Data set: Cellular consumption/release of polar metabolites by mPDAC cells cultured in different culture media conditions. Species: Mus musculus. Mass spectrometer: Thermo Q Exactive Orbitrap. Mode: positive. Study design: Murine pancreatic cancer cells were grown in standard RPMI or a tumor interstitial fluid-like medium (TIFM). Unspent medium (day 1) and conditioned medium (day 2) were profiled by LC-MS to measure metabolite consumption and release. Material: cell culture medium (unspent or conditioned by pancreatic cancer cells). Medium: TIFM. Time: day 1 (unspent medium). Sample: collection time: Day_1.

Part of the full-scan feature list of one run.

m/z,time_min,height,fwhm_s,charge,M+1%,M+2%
130.159,0.10,1.7e6,101,-,-,-
104.071,0.20,4.0e6,17,-,-,-
104.071,0.63,4.2e6,13,-,-,-
104.071,0.83,4.7e6,23,-,-,-
104.071,1.46,4.3e6,7,-,-,-
104.071,1.68,4.9e6,8,-,-,-
671.657,1.80,2.7e6,13,-,-,-
934.642,1.80,2.1e6,13,1,66,21
637.305,1.80,1.8e6,12,1,32,-
669.641,1.80,1.4e6,13,-,-,-
680.480,1.82,1.4e7,13,1,49,15
638.338,1.82,8.0e6,13,1,37,9
800.652,1.82,3.0e6,26,-,-,-
673.672,1.82,2.9e6,13,-,-,-
677.703,1.82,1.5e6,19,-,-,-
72.703,1.82,1.3e6,12,-,-,-
628.552,1.82,1.1e6,14,1,52,-
672.669,1.82,1.0e6,13,-,-,-
654.333,1.84,2.7e7,13,1,37,8
779.645,1.84,9.2e6,16,-,-,-
785.692,1.84,7.8e6,15,1,8,19
815.730,1.84,2.6e6,15,-,-,-
784.689,1.84,2.3e6,15,-,-,-
660.578,1.84,2.1e6,14,1,47,15
772.688,1.84,1.7e6,16,-,-,-
645.650,1.84,1.6e6,9,-,-,-
492.325,1.84,1.6e6,12,1,36,-
786.601,1.84,1.4e6,14,-,-,-
421.286,1.84,1.0e6,17,-,-,-
824.703,1.86,6.6e7,16,1,25,-
826.718,1.86,5.1e7,16,1,18,-
822.687,1.86,3.6e7,16,1,60,-
828.734,1.86,2.6e7,17,1,11,26
800.711,1.86,2.3e7,17,1,7,13
742.638,1.86,2.1e7,20,1,44,12
796.680,1.86,1.4e7,16,1,60,-
532.441,1.86,1.1e7,16,1,38,6
821.684,1.86,1.0e7,16,-,-,-
811.699,1.86,7.1e6,16,1,26,-
781.661,1.86,5.0e6,17,1,28,-
795.677,1.86,4.2e6,16,-,-,-
809.684,1.86,3.8e6,14,1,63,-
391.285,1.86,3.8e6,13,1,27,-
546.402,1.86,3.4e6,17,-,-,-
502.375,1.86,2.9e6,16,-,-,-
678.479,1.86,2.9e6,15,1,42,-
810.601,1.86,2.8e6,16,1,50,-
91.857,1.86,2.3e6,16,-,-,-
675.687,1.86,2.2e6,15,-,-,-
647.666,1.86,2.1e6,15,-,-,-
663.455,1.86,2.0e6,12,-,-,-
895.705,1.86,1.8e6,21,-,-,-
502.318,1.86,1.7e6,16,-,-,-
88.743,1.86,1.3e6,17,-,-,-
782.570,1.86,1.3e6,14,-,-,-
753.638,1.86,1.3e6,21,-,-,-
419.317,1.86,1.2e6,13,-,-,-
92.081,1.86,1.2e6,17,-,-,-
812.616,1.86,1.2e6,17,1,50,-
807.669,1.86,1.1e6,15,-,-,-
760.646,1.86,1.0e6,17,1,64,-
813.715,1.88,7.1e6,18,1,15,-
741.641,1.88,5.0e6,22,-,-,-
783.676,1.88,4.8e6,20,-,-,-
590.428,1.88,3.9e6,16,1,37,-
91.633,1.88,2.8e6,16,-,-,-
770.672,1.88,2.8e6,17,1,15,-
586.542,1.88,2.8e6,18,1,41,-
778.641,1.88,2.5e6,21,-,-,-
794.665,1.88,2.4e6,17,-,-,-
820.680,1.88,2.4e6,16,-,-,-
754.651,1.88,1.6e6,21,-,-,-
777.632,1.88,1.5e6,15,-,-,-
91.409,1.88,1.4e6,15,-,-,-
614.572,1.88,1.3e6,20,1,61,-
359.316,1.88,1.2e6,22,1,31,-
808.680,1.88,1.1e6,16,-,-,-
91.631,1.88,1.1e6,16,-,-,-
159.492,1.88,1.1e6,9,-,-,-
634.453,1.90,3.5e6,15,-,-,-
760.585,1.90,3.1e6,17,1,59,18
76.285,1.90,3.0e6,10,-,-,-
766.531,1.90,1.9e6,12,1,48,-
788.617,1.90,1.8e6,20,1,53,-
450.380,1.90,1.4e6,14,1,41,-
808.586,1.90,1.3e6,13,1,55,-
768.658,1.90,1.3e6,15,1,62,-
381.298,1.90,1.3e6,27,1,33,-
810.558,1.90,1.1e6,13,1,55,-
88.967,1.90,1.0e6,16,-,-,-
798.695,1.92,2.8e7,17,1,26,-
755.654,1.92,5.8e6,21,-,-,-
722.506,1.92,2.3e6,14,1,47,-
79.511,1.92,1.4e6,24,-,-,-
747.594,1.92,1.2e6,26,1,51,-
799.645,1.92,1.1e6,16,-,-,-
380.338,1.92,1.0e6,20,-,-,-
714.606,1.94,7.7e7,27,1,44,-
458.349,1.94,2.0e6,19,-,-,-
703.575,1.94,1.9e6,17,-,-,-
780.657,1.94,1.9e6,17,-,-,-
547.405,1.94,1.4e6,15,-,-,-
482.406,1.94,1.1e6,15,-,-,-
503.379,1.94,1.1e6,14,-,-,-
732.617,1.96,3.6e6,23,-,-,-
438.380,1.96,2.1e6,16,-,-,-
799.744,1.96,1.8e6,23,-,-,-
374.308,1.96,1.8e6,24,-,-,-
689.584,1.96,1.7e6,27,-,-,-
635.457,1.96,1.2e6,17,-,-,-
414.322,1.96,1.1e6,20,1,39,-
704.585,1.98,4.9e6,26,1,46,-
376.343,1.98,4.0e6,24,1,23,-
350.327,1.98,2.4e6,23,1,27,-
394.354,1.98,2.1e6,22,1,26,-
768.538,1.98,1.8e6,15,1,58,-
793.757,1.98,1.7e6,22,-,-,-
651.541,1.98,1.6e6,22,1,49,-
355.285,1.98,1.2e6,19,-,-,-
279.160,1.98,1.0e6,29,-,-,-
393.287,2.00,5.8e7,21,1,23,4
713.609,2.00,1.7e7,28,-,-,-
390.322,2.00,9.0e6,20,1,25,-
716.612,2.00,8.6e6,27,-,-,-
376.260,2.00,8.3e6,20,1,24,-
331.285,2.00,3.3e6,34,-,-,-
79.400,2.00,3.0e6,17,-,-,-
422.349,2.00,2.6e6,19,1,19,-
757.669,2.00,2.1e6,24,-,-,-
336.312,2.00,1.9e6,17,-,-,-
686.574,2.02,9.1e7,26,1,42,10
432.239,2.02,4.8e7,21,1,28,5
685.578,2.02,2.1e7,26,-,-,-
415.212,2.02,1.6e7,21,1,30,-
348.312,2.02,6.6e6,27,1,28,-
76.285,2.02,3.7e6,12,-,-,-
719.561,2.02,3.2e6,30,1,45,16
770.502,2.02,2.0e6,16,-,-,-
79.398,2.02,1.0e6,17,-,-,-
733.620,2.04,1.8e6,28,1,21,-
373.296,2.04,1.7e6,21,-,-,-
76.397,2.04,1.6e6,23,-,-,-
679.570,2.04,1.5e6,22,1,48,-
404.221,2.04,1.5e6,17,1,21,-
375.311,2.04,1.3e6,19,-,-,-
402.339,2.04,1.0e6,23,-,-,-
387.181,2.05,1.6e6,16,-,-,-
717.615,2.05,1.6e6,28,-,-,-
362.291,2.05,1.2e6,16,-,-,-
313.274,2.07,1.2e6,35,-,-,-
404.208,2.09,5.6e6,16,1,23,-
76.284,2.09,1.2e6,7,-,-,-
658.544,2.11,3.9e6,20,1,40,10
524.373,2.11,2.9e6,23,1,33,-
79.400,2.11,2.3e6,12,-,-,-
771.505,2.11,1.3e6,16,-,-,-
522.357,2.13,3.1e6,23,-,-,-
691.530,2.15,3.1e6,28,1,45,-
496.341,2.21,5.4e6,23,-,-,-
544.342,2.21,2.5e6,22,1,29,-
452.286,2.23,2.3e6,28,-,-,-
497.345,2.27,1.4e6,25,-,-,-
410.327,2.39,1.0e6,12,1,30,-
344.229,2.41,1.8e6,11,1,16,-
300.202,2.45,3.7e6,8,1,14,10
192.160,2.48,5.1e7,8,1,9,-
256.176,2.48,6.2e6,6,1,11,2
239.149,2.48,4.8e6,7,1,10,-
299.150,2.48,2.3e6,8,1,18,-
174.149,2.48,1.7e6,8,1,9,-
316.176,2.48,1.5e6,8,1,17,-
256.166,2.48,1.3e6,14,1,11,-
239.140,2.50,5.0e6,12,1,11,-
321.132,2.50,1.1e6,11,1,16,-
195.123,2.52,2.9e6,11,1,9,-
212.150,2.52,1.4e6,11,1,10,7
353.267,2.54,1.5e6,30,1,21,-
105.043,2.54,1.2e6,64,-,-,-
212.096,2.60,1.2e7,48,1,7,5
190.108,2.60,2.5e6,47,1,9,-
252.108,2.60,1.2e6,11,1,10,-
257.064,2.62,3.7e6,12,1,9,2
202.181,2.62,1.9e6,49,1,11,-
336.361,2.62,1.4e6,35,-,-,-
104.071,2.70,6.9e6,29,-,-,-
88.076,2.70,1.0e6,25,-,-,-
198.053,2.73,2.3e6,15,1,5,-
222.053,2.73,2.1e6,16,1,8,-
181.027,2.75,1.3e6,16,1,7,-
83.061,2.85,1.5e6,18,-,-,-
309.134,2.89,7.3e6,16,-,-,-
202.181,3.49,7.8e6,8,1,11,-
304.301,3.49,1.0e6,51,1,18,-
309.135,3.51,2.7e7,7,-,-,-
239.140,3.51,5.4e6,12,1,11,-
124.087,3.51,4.7e6,6,1,4,-
308.131,3.51,2.0e6,7,-,-,-
190.128,3.51,1.6e6,6,-,-,-
257.064,3.51,1.6e6,6,-,-,-
172.134,3.51,1.6e6,37,-,-,-
